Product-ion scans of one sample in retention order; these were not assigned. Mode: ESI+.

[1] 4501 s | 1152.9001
985.8660 [42]
1003.9213 [19]
1057.7886 [26]
1069.6288 [5]
1075.8918 [4]
1087.8184 [100]
1088.9071 [5]
1095.1935 [3]
1099.8721 [10]
1117.8530 [79]
1119.0750 [8]
1134.3552 [7]
1135.3658 [21]
1136.0031 [20]

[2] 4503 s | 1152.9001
985.7983 [50]
986.6376 [4]
1003.8776 [30]
1057.8010 [30]
1069.7981 [6]
1075.7505 [5]
1087.8292 [87]
1088.8983 [3]
1099.8530 [7]
1117.8008 [100]
1119.0625 [4]
1134.5153 [9]
1135.2556 [14]
1135.8977 [23]

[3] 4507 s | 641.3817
102.9286 [55]
195.0370 [100]
196.0518 [49]
200.0173 [61]
207.8458 [57]
234.2384 [55]
240.9238 [53]
274.1583 [47]
280.2403 [51]
332.8282 [65]
380.1887 [53]
404.9178 [59]
565.8143 [53]

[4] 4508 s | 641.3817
194.9705 [100]
283.1931 [9]
501.3160 [11]
554.3076 [9]
582.6134 [8]
583.4123 [13]
584.4933 [15]
585.3221 [15]
591.6698 [12]
596.3460 [10]
618.1013 [7]
622.7719 [22]
623.7172 [56]
624.5715 [38]

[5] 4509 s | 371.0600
129.0369 [9]
135.1309 [5]
147.0155 [9]
195.0072 [18]
241.2845 [7]
244.2504 [7]
258.2426 [5]
259.1454 [35]
288.3299 [7]
295.0483 [8]
311.0212 [8]
328.9848 [100]
353.1931 [18]
355.0680 [21]

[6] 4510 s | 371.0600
129.0620 [7]
147.0049 [12]
161.1251 [6]
194.9790 [23]
241.1581 [7]
244.1601 [9]
258.2550 [7]
259.1713 [30]
288.2709 [8]
294.9824 [11]
311.0030 [8]
328.9665 [100]
353.0540 [21]
355.0967 [26]

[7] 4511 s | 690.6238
243.2393 [10]
330.1788 [12]
369.1542 [13]
417.3208 [18]
489.4818 [8]
503.6917 [8]
521.2000 [8]
531.7407 [9]
606.5416 [10]
616.3958 [8]
644.7356 [14]
655.7487 [19]
672.5669 [100]
673.4071 [52]

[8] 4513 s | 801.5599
203.1146 [6]
219.1178 [100]
560.1750 [4]
728.5461 [9]
783.0236 [5]
783.9181 [10]
784.5742 [25]

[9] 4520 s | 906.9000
470.7703 [10]
578.6326 [5]
603.5497 [7]
604.8164 [40]
605.6129 [100]
606.6179 [26]
607.5814 [69]
608.5123 [8]
633.5295 [8]
635.7675 [11]
649.6195 [8]
654.2441 [15]
870.2759 [5]
889.3790 [18]

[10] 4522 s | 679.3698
193.2437 [7]
336.2703 [6]
337.2513 [8]
441.3522 [16]
491.3844 [10]
493.3718 [6]
547.6774 [7]
575.3671 [7]
619.4010 [9]
623.2271 [16]
629.7724 [7]
651.0348 [6]
661.4455 [100]
662.5429 [43]

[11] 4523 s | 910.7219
467.4158 [32]
488.1602 [25]
538.7689 [26]
609.6562 [48]
646.9642 [33]
653.8812 [30]
701.6405 [30]
756.2535 [27]
781.9009 [26]
787.8435 [49]
869.0846 [39]
875.6010 [60]
892.8389 [100]
893.8978 [31]

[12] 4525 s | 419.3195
127.1660 [49]
149.1174 [24]
179.1400 [5]
247.2474 [6]
261.1044 [9]
275.1803 [100]
289.1050 [18]
293.2227 [36]
307.0583 [16]
332.9357 [8]
359.3946 [11]
363.1401 [9]
401.3308 [72]
402.2612 [13]

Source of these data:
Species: Mus musculus
Instrument: LTQ Orbitrap Velos
Preparation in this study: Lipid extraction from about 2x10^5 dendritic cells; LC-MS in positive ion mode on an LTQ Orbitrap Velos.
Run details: time: 24 h; material: dendritic cells; treatment: mock inoculum; method: lipidomics, positive mode, LTQ Orbitrap Velos
Dataset: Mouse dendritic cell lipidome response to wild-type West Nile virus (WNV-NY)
